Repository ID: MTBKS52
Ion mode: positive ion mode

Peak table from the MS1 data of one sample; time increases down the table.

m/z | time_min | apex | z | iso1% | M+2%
318.028 | 3.61 | 1.1e1 | - | - | -
579.128 | 3.62 | 6.0e1 | - | - | -
241.864 | 3.63 | 4.4e0 | - | - | -
130.164 | 3.64 | 2.0e1 | - | - | -
114.968 | 3.64 | 1.0e1 | - | - | -
112.952 | 3.64 | 7.1e0 | - | - | -
102.014 | 3.67 | 8.2e0 | - | - | -
119.052 | 3.70 | 7.0e0 | - | - | -
147.053 | 3.70 | 8.9e0 | - | - | -
391.273 | 3.70 | 4.1e0 | - | - | -
113.966 | 3.72 | 4.5e1 | - | - | -
111.022 | 3.73 | 5.5e1 | - | - | -
141.961 | 3.74 | 4.8e1 | - | - | -
169.991 | 3.74 | 1.4e1 | - | - | -
458.106 | 3.74 | 4.1e0 | - | - | -
111.524 | 3.75 | 9.0e0 | - | - | -
139.021 | 3.76 | 1.5e1 | - | - | -
102.025 | 3.78 | 1.1e1 | - | - | -
158.004 | 3.80 | 2.5e1 | - | - | -
608.090 | 3.81 | 5.4e1 | - | - | -
147.052 | 3.81 | 4.1e0 | - | - | -
145.942 | 3.81 | 1.1e1 | - | - | -
130.972 | 3.83 | 6.2e1 | - | - | -
393.216 | 3.84 | 6.0e1 | - | - | -
128.955 | 3.84 | 3.1e1 | - | - | -
608.632 | 3.86 | 4.2e1 | - | - | -
1162.196 | 3.86 | 3.1e1 | - | - | -
991.326 | 3.86 | 8.1e0 | - | - | -
141.957 | 3.87 | 4.0e1 | - | - | -
221.049 | 3.87 | 7.1e0 | - | - | -
440.149 | 3.88 | 1.4e1 | - | - | -
568.177 | 3.90 | 9.4e1 | - | - | -
547.111 | 3.90 | 2.5e1 | - | - | -
128.975 | 3.92 | 1.2e1 | - | - | -
209.147 | 3.94 | 3.9e1 | - | - | -
627.213 | 3.94 | 2.3e1 | - | - | -
663.031 | 3.94 | 1.6e1 | - | - | -
139.982 | 3.95 | 1.0e1 | - | - | -
787.206 | 3.96 | 1.7e1 | - | - | -
130.967 | 3.97 | 6.8e1 | - | - | -
112.026 | 3.97 | 1.4e1 | - | - | -
113.966 | 4.00 | 4.3e1 | - | - | -
100.507 | 4.00 | 7.1e0 | - | - | -
141.958 | 4.01 | 4.4e1 | - | - | -
111.020 | 4.02 | 5.3e1 | - | - | -
209.152 | 4.03 | 7.1e1 | - | - | -
119.059 | 4.03 | 6.1e0 | - | - | -
110.019 | 4.04 | 2.3e1 | - | - | -
139.025 | 4.04 | 1.9e1 | - | - | -
128.950 | 4.06 | 3.0e1 | - | - | -
618.089 | 4.07 | 3.6e1 | - | - | -
111.976 | 4.08 | 7.1e0 | - | - | -
102.011 | 4.10 | 7.1e0 | - | - | -
130.968 | 4.15 | 5.4e1 | - | - | -
129.041 | 4.15 | 7.4e0 | - | - | -
1153.239 | 4.16 | 4.0e1 | - | - | -
900.180 | 4.17 | 1.2e1 | - | - | -
971.187 | 4.19 | 9.7e0 | - | - | -
141.963 | 4.20 | 4.5e1 | - | - | -
130.971 | 4.23 | 7.2e1 | - | - | -
141.954 | 4.23 | 2.6e1 | - | - | -
340.081 | 4.23 | 1.2e1 | - | - | -
1214.244 | 4.29 | 4.5e1 | - | - | -
599.810 | 4.29 | 2.5e1 | - | - | -
598.417 | 4.31 | 3.2e1 | - | - | -
141.957 | 4.32 | 3.9e1 | - | - | -
114.969 | 4.33 | 1.2e1 | - | - | -
129.036 | 4.34 | 1.2e1 | - | - | -
111.023 | 4.35 | 6.9e1 | - | - | -
112.017 | 4.35 | 2.4e1 | - | - | -
143.963 | 4.35 | 1.5e1 | - | - | -
141.965 | 4.36 | 4.4e1 | - | - | -
112.020 | 4.36 | 2.7e1 | - | - | -
110.020 | 4.36 | 2.5e1 | - | - | -
171.993 | 4.37 | 2.2e1 | - | - | -
105.036 | 4.39 | 3.3e1 | - | - | -
755.192 | 4.40 | 3.9e1 | - | - | -
791.187 | 4.41 | 5.9e1 | - | - | -
139.023 | 4.44 | 1.0e1 | - | - | -
112.017 | 4.47 | 2.7e1 | - | - | -
101.052 | 4.47 | 9.1e0 | - | - | -
100.506 | 4.49 | 1.1e1 | - | - | -
186.957 | 4.50 | 4.8e1 | - | - | -
114.973 | 4.51 | 1.0e1 | - | - | -
141.962 | 4.52 | 4.5e1 | - | - | -
169.973 | 4.52 | 1.3e1 | - | - | -
111.019 | 4.52 | 7.4e1 | - | - | -
128.952 | 4.55 | 3.7e1 | - | - | -
158.006 | 4.57 | 3.5e1 | - | - | -
110.020 | 4.57 | 2.1e1 | - | - | -
624.229 | 4.58 | 1.0e1 | - | - | -
112.023 | 4.59 | 2.0e1 | - | - | -
130.968 | 4.62 | 7.7e1 | - | - | -
128.966 | 4.62 | 2.1e1 | - | - | -
117.940 | 4.62 | 8.2e0 | - | - | -
111.987 | 4.63 | 1.6e1 | - | - | -
111.022 | 4.64 | 6.5e1 | - | - | -
569.254 | 4.67 | 1.1e1 | - | - | -
788.177 | 4.68 | 2.0e1 | - | - | -
611.119 | 4.68 | 1.0e1 | - | - | -
303.042 | 4.68 | 8.3e1 | - | - | -
375.977 | 4.68 | 1.5e1 | - | - | -
165.057 | 4.69 | 7.1e1 | - | - | -
130.007 | 4.70 | 1.2e1 | - | - | -
113.965 | 4.72 | 4.3e1 | - | - | -
112.016 | 4.73 | 2.6e1 | - | - | -
577.142 | 4.75 | 5.0e1 | - | - | -
171.981 | 4.76 | 1.3e1 | - | - | -
100.517 | 4.76 | 8.4e0 | - | - | -
128.971 | 4.78 | 1.2e1 | - | - | -
128.955 | 4.80 | 3.8e1 | - | - | -
595.162 | 4.81 | 7.6e1 | - | - | -
112.014 | 4.81 | 2.1e1 | - | - | -
578.169 | 4.81 | 2.0e1 | - | - | -
171.990 | 4.82 | 2.5e1 | - | - | -
182.976 | 4.82 | 2.2e1 | - | - | -
186.959 | 4.83 | 5.5e1 | - | - | -
147.045 | 4.84 | 8.8e1 | - | - | -
596.184 | 4.84 | 2.6e1 | - | - | -
111.990 | 4.84 | 1.0e1 | - | - | -
165.052 | 4.85 | 4.1e1 | - | - | -
765.187 | 4.85 | 3.9e1 | - | - | -
855.113 | 4.85 | 3.2e1 | - | - | -
1594.256 | 4.86 | 6.4e1 | - | - | -
111.036 | 4.86 | 2.4e1 | - | - | -
808.653 | 4.86 | 1.4e1 | - | - | -
780.179 | 4.87 | 1.5e1 | - | - | -
128.949 | 4.88 | 2.4e1 | - | - | -
157.996 | 4.88 | 2.1e1 | - | - | -
413.069 | 4.89 | 6.2e1 | - | - | -
401.120 | 4.90 | 1.1e1 | - | - | -
159.964 | 4.91 | 1.5e1 | - | - | -
111.983 | 4.93 | 1.8e1 | - | - | -
595.159 | 4.96 | 5.6e1 | - | - | -
142.961 | 4.96 | 1.1e1 | - | - | -
156.965 | 4.96 | 1.4e1 | - | - | -
139.024 | 4.97 | 1.4e1 | - | - | -
101.046 | 4.97 | 7.9e0 | - | - | -
567.158 | 4.98 | 7.2e1 | - | - | -
141.962 | 4.98 | 5.4e1 | - | - | -
110.018 | 4.99 | 2.5e1 | - | - | -
149.956 | 5.01 | 1.0e1 | - | - | -
515.190 | 5.02 | 7.8e1 | - | - | -
186.962 | 5.03 | 6.6e1 | - | - | -
141.964 | 5.03 | 4.9e1 | - | - | -
112.018 | 5.03 | 3.5e1 | - | - | -
102.018 | 5.04 | 1.5e1 | - | - | -
580.227 | 5.08 | 1.3e1 | - | - | -
599.136 | 5.10 | 3.3e1 | - | - | -
130.005 | 5.10 | 1.5e1 | - | - | -
184.983 | 5.12 | 1.9e1 | - | - | -
113.023 | 5.12 | 8.1e0 | - | - | -
112.955 | 5.12 | 8.9e0 | - | - | -
130.970 | 5.13 | 7.9e1 | - | - | -
102.025 | 5.13 | 1.3e1 | - | - | -
110.023 | 5.14 | 2.8e1 | - | - | -
100.509 | 5.14 | 1.3e1 | - | - | -
141.962 | 5.16 | 5.1e1 | - | - | -
113.967 | 5.17 | 4.4e1 | - | - | -
773.750 | 5.18 | 7.1e0 | - | - | -
130.967 | 5.18 | 7.4e1 | - | - | -
114.975 | 5.19 | 1.4e1 | - | - | -
112.511 | 5.21 | 6.0e0 | - | - | -
158.008 | 5.23 | 3.1e1 | - | - | -
128.951 | 5.24 | 3.2e1 | - | - | -
100.512 | 5.24 | 1.4e1 | - | - | -
778.246 | 5.24 | 1.3e1 | - | - | -
130.969 | 5.25 | 8.1e1 | - | - | -
149.960 | 5.25 | 9.1e0 | - | - | -
516.113 | 5.29 | 1.9e1 | - | - | -
1535.366 | 5.29 | 1.1e1 | - | - | -
520.220 | 5.29 | 9.1e0 | - | - | -
757.198 | 5.29 | 5.7e1 | - | - | -
495.588 | 5.30 | 3.0e1 | - | - | -
441.154 | 5.32 | 1.4e1 | - | - | -
102.007 | 5.32 | 8.1e0 | - | - | -
829.171 | 5.34 | 8.5e1 | - | - | -
112.953 | 5.34 | 5.1e0 | - | - | -
133.104 | 5.35 | 4.1e1 | - | - | -
158.006 | 5.35 | 2.8e1 | - | - | -
149.940 | 5.38 | 7.1e0 | - | - | -
102.032 | 5.39 | 2.1e1 | - | - | -
113.967 | 5.40 | 3.6e1 | - | - | -
102.093 | 5.40 | 9.1e0 | - | - | -
223.982 | 5.41 | 9.2e0 | - | - | -
100.507 | 5.43 | 1.3e1 | - | - | -
111.517 | 5.45 | 1.0e1 | - | - | -
771.264 | 5.45 | 9.7e0 | - | - | -
145.931 | 5.45 | 8.1e0 | - | - | -
110.019 | 5.46 | 2.6e1 | - | - | -
641.188 | 5.48 | 3.0e1 | - | - | -
115.960 | 5.48 | 6.1e0 | - | - | -
128.952 | 5.50 | 4.8e1 | - | - | -
303.902 | 5.50 | 7.1e0 | - | - | -
101.041 | 5.51 | 7.8e0 | - | - | -
744.235 | 5.51 | 4.2e1 | - | - | -
769.203 | 5.51 | 1.0e1 | - | - | -
102.011 | 5.51 | 1.0e1 | - | - | -
491.097 | 5.52 | 2.1e1 | - | - | -
236.925 | 5.52 | 1.4e1 | - | - | -
110.014 | 5.53 | 2.3e1 | - | - | -
171.992 | 5.54 | 2.2e1 | - | - | -
143.957 | 5.55 | 1.3e1 | - | - | -
715.161 | 5.56 | 4.0e1 | - | - | -
156.968 | 5.56 | 1.6e1 | - | - | -
802.209 | 5.57 | 6.8e1 | - | - | -
114.972 | 5.59 | 7.1e0 | - | - | -
112.960 | 5.60 | 9.1e0 | - | - | -
169.976 | 5.62 | 1.7e1 | - | - | -
141.961 | 5.64 | 5.9e1 | - | - | -
145.928 | 5.64 | 1.0e1 | - | - | -
743.210 | 5.67 | 9.1e0 | - | - | -
186.958 | 5.67 | 8.2e1 | - | - | -
115.965 | 5.68 | 6.2e0 | - | - | -
139.023 | 5.69 | 1.5e1 | - | - | -
236.925 | 5.69 | 1.0e1 | - | - | -
110.019 | 5.70 | 3.2e1 | - | - | -
149.958 | 5.71 | 1.5e1 | - | - | -
114.968 | 5.71 | 6.1e0 | - | - | -
141.966 | 5.72 | 5.1e1 | - | - | -
143.954 | 5.72 | 1.0e1 | - | - | -
128.950 | 5.75 | 4.1e1 | - | - | -
100.507 | 5.76 | 1.6e1 | - | - | -
113.014 | 5.78 | 6.1e0 | - | - | -
171.990 | 5.78 | 2.4e1 | - | - | -
112.015 | 5.79 | 3.9e1 | - | - | -
130.006 | 5.80 | 1.0e1 | - | - | -
141.957 | 5.81 | 5.3e1 | - | - | -
182.975 | 5.81 | 2.7e1 | - | - | -
129.044 | 5.83 | 8.1e0 | - | - | -
236.934 | 5.85 | 1.0e1 | - | - | -
102.519 | 5.85 | 4.1e0 | - | - | -
143.035 | 5.87 | 5.1e0 | - | - | -
171.144 | 5.88 | 7.1e0 | - | - | -
113.963 | 5.89 | 4.6e1 | - | - | -
114.966 | 5.89 | 9.0e0 | - | - | -
187.972 | 5.89 | 5.1e0 | - | - | -
110.022 | 5.90 | 3.1e1 | - | - | -
143.959 | 5.90 | 1.2e1 | - | - | -
102.018 | 5.91 | 1.7e1 | - | - | -
176.971 | 5.93 | 7.2e0 | - | - | -
745.173 | 5.93 | 6.1e0 | - | - | -
100.509 | 5.95 | 1.6e1 | - | - | -
111.976 | 5.95 | 1.4e1 | - | - | -
160.982 | 5.95 | 5.1e0 | - | - | -
102.024 | 5.97 | 1.4e1 | - | - | -
147.973 | 5.98 | 1.0e1 | - | - | -
110.018 | 6.00 | 3.3e1 | - | - | -
111.521 | 6.00 | 1.4e1 | - | - | -
113.967 | 6.04 | 5.0e1 | - | - | -
102.035 | 6.04 | 1.1e1 | - | - | -
149.960 | 6.05 | 2.0e1 | - | - | -
143.959 | 6.05 | 1.3e1 | - | - | -
151.954 | 6.06 | 1.1e1 | - | - | -
182.985 | 6.07 | 2.5e1 | - | - | -
130.004 | 6.07 | 1.4e1 | - | - | -
186.959 | 6.08 | 7.9e1 | - | - | -
171.989 | 6.11 | 2.7e1 | - | - | -
125.976 | 6.11 | 6.1e0 | - | - | -
113.958 | 6.12 | 2.2e1 | - | - | -
143.038 | 6.15 | 8.0e0 | - | - | -
113.976 | 6.16 | 3.4e1 | - | - | -
112.953 | 6.17 | 8.0e0 | - | - | -
129.046 | 6.17 | 5.1e0 | - | - | -
141.962 | 6.18 | 6.0e1 | - | - | -
110.019 | 6.19 | 3.2e1 | - | - | -
100.512 | 6.20 | 2.0e1 | - | - | -
102.030 | 6.21 | 1.9e1 | - | - | -
659.170 | 6.22 | 1.5e1 | - | - | -
139.027 | 6.24 | 1.7e1 | - | - | -
661.227 | 6.24 | 5.1e0 | - | - | -
186.959 | 6.26 | 7.8e1 | - | - | -
433.244 | 6.27 | 9.1e1 | - | - | -
110.018 | 6.28 | 3.3e1 | - | - | -
689.182 | 6.31 | 4.0e1 | - | - | -
128.947 | 6.31 | 2.4e1 | - | - | -
100.510 | 6.31 | 1.6e1 | - | - | -
161.131 | 6.31 | 1.2e1 | - | - | -
158.002 | 6.32 | 3.2e1 | - | - | -
149.954 | 6.33 | 1.5e1 | - | - | -
112.960 | 6.33 | 1.1e1 | - | - | -
169.980 | 6.34 | 1.7e1 | - | - | -
101.036 | 6.34 | 8.1e0 | - | - | -
113.964 | 6.35 | 5.0e1 | - | - | -
147.043 | 6.35 | 5.1e0 | - | - | -
145.942 | 6.36 | 9.9e0 | - | - | -
447.224 | 6.37 | 5.8e1 | - | - | -
143.954 | 6.37 | 1.6e1 | - | - | -
128.951 | 6.38 | 4.5e1 | - | - | -
141.958 | 6.41 | 5.0e1 | - | - | -
141.964 | 6.42 | 5.3e1 | - | - | -
111.522 | 6.44 | 1.7e1 | - | - | -
102.028 | 6.44 | 1.7e1 | - | - | -
159.962 | 6.45 | 2.5e1 | - | - | -
100.513 | 6.46 | 1.4e1 | - | - | -
199.996 | 6.46 | 1.0e1 | - | - | -
113.021 | 6.46 | 8.6e0 | - | - | -
141.006 | 6.46 | 7.1e0 | - | - | -
199.986 | 6.47 | 1.4e1 | - | - | -
131.959 | 6.47 | 6.1e0 | - | - | -
186.956 | 6.49 | 8.7e1 | - | - | -
157.033 | 6.49 | 6.3e0 | - | - | -
111.982 | 6.49 | 1.6e1 | - | - | -
100.504 | 6.49 | 1.5e1 | - | - | -
113.967 | 6.51 | 5.4e1 | - | - | -
114.978 | 6.51 | 1.1e1 | - | - | -
110.021 | 6.53 | 3.7e1 | - | - | -
186.980 | 6.53 | 3.5e1 | - | - | -
158.002 | 6.53 | 3.0e1 | - | - | -
110.018 | 6.54 | 3.8e1 | - | - | -
102.091 | 6.54 | 6.9e0 | - | - | -
141.958 | 6.55 | 5.3e1 | - | - | -
126.957 | 6.56 | 7.1e0 | - | - | -
258.884 | 6.57 | 1.1e1 | - | - | -
117.924 | 6.60 | 6.1e0 | - | - | -
158.008 | 6.60 | 2.7e1 | - | - | -
107.068 | 6.60 | 3.7e0 | - | - | -
234.930 | 6.61 | 7.1e0 | - | - | -
137.970 | 6.61 | 6.1e0 | - | - | -
231.956 | 6.62 | 5.1e0 | - | - | -
100.508 | 6.63 | 2.0e1 | - | - | -
199.987 | 6.63 | 1.9e1 | - | - | -
142.959 | 6.63 | 6.8e0 | - | - | -
143.955 | 6.64 | 1.7e1 | - | - | -
130.008 | 6.64 | 1.3e1 | - | - | -
112.020 | 6.66 | 4.5e1 | - | - | -
112.951 | 6.66 | 8.0e0 | - | - | -
303.888 | 6.66 | 1.4e1 | - | - | -
102.014 | 6.66 | 8.9e0 | - | - | -
110.522 | 6.66 | 5.1e0 | - | - | -
304.887 | 6.66 | 4.1e0 | - | - | -
100.008 | 6.67 | 5.1e0 | - | - | -
112.528 | 6.68 | 8.1e0 | - | - | -
130.042 | 6.69 | 3.0e0 | - | - | -
269.151 | 6.70 | 8.1e0 | - | - | -
186.956 | 6.71 | 8.4e1 | - | - | -
130.001 | 6.71 | 1.3e1 | - | - | -
111.520 | 6.71 | 1.3e1 | - | - | -
241.886 | 6.75 | 1.5e1 | - | - | -
117.944 | 6.75 | 9.7e0 | - | - | -
143.956 | 6.76 | 1.7e1 | - | - | -
139.029 | 6.76 | 1.5e1 | - | - | -
112.969 | 6.76 | 1.5e1 | - | - | -
158.007 | 6.78 | 3.7e1 | - | - | -
128.954 | 6.79 | 4.8e1 | - | - | -
112.014 | 6.80 | 5.9e1 | - | - | -
143.038 | 6.80 | 9.7e0 | - | - | -
103.503 | 6.80 | 5.1e0 | - | - | -
865.182 | 6.80 | 3.0e0 | - | - | -
110.021 | 6.81 | 3.8e1 | - | - | -
113.015 | 6.81 | 1.3e1 | - | - | -
154.987 | 6.82 | 1.9e1 | - | - | -
187.955 | 6.82 | 1.0e1 | - | - | -
169.974 | 6.82 | 2.2e1 | - | - | -
130.012 | 6.82 | 1.4e1 | - | - | -
139.985 | 6.82 | 1.1e1 | - | - | -
110.018 | 6.83 | 3.3e1 | - | - | -
100.520 | 6.83 | 1.2e1 | - | - | -
112.951 | 6.84 | 9.1e0 | - | - | -
129.034 | 6.84 | 8.1e0 | - | - | -
140.959 | 6.84 | 3.7e0 | - | - | -
138.007 | 6.84 | 3.3e0 | - | - | -
159.961 | 6.86 | 2.5e1 | - | - | -
115.967 | 6.87 | 1.0e1 | - | - | -
173.979 | 6.87 | 4.1e0 | - | - | -
111.980 | 6.90 | 1.0e1 | - | - | -
102.504 | 6.90 | 3.0e0 | - | - | -
111.517 | 6.92 | 2.5e1 | - | - | -
117.929 | 6.93 | 6.0e0 | - | - | -
158.009 | 6.93 | 3.8e1 | - | - | -
110.021 | 6.94 | 4.0e1 | - | - | -
119.048 | 6.96 | 5.1e0 | - | - | -
109.012 | 6.98 | 4.1e0 | - | - | -
125.991 | 6.98 | 3.0e0 | - | - | -
599.299 | 7.00 | 6.4e1 | - | - | -
172.972 | 7.00 | 2.0e1 | - | - | -
653.250 | 7.01 | 1.2e1 | - | - | -
236.967 | 7.01 | 9.3e0 | - | - | -
102.018 | 7.02 | 1.2e1 | - | - | -
128.950 | 7.03 | 4.4e1 | - | - | -
145.945 | 7.03 | 1.4e1 | - | - | -
188.963 | 7.03 | 5.1e0 | - | - | -
113.966 | 7.04 | 5.2e1 | - | - | -
112.017 | 7.04 | 6.5e1 | - | - | -
110.019 | 7.04 | 4.0e1 | - | - | -
149.957 | 7.04 | 1.7e1 | - | - | -
112.517 | 7.04 | 1.0e1 | - | - | -
157.049 | 7.04 | 6.1e0 | - | - | -
156.964 | 7.06 | 2.4e1 | - | - | -
114.016 | 7.06 | 3.0e0 | - | - | -
111.980 | 7.07 | 1.4e1 | - | - | -
186.958 | 7.08 | 9.0e1 | - | - | -
142.964 | 7.08 | 1.0e1 | - | - | -
159.959 | 7.09 | 2.3e1 | - | - | -
169.980 | 7.09 | 1.7e1 | - | - | -
139.017 | 7.10 | 1.3e1 | - | - | -
141.960 | 7.11 | 6.9e1 | - | - | -
193.922 | 7.11 | 4.1e0 | - | - | -
112.013 | 7.13 | 6.7e1 | - | - | -
131.970 | 7.13 | 4.6e0 | - | - | -
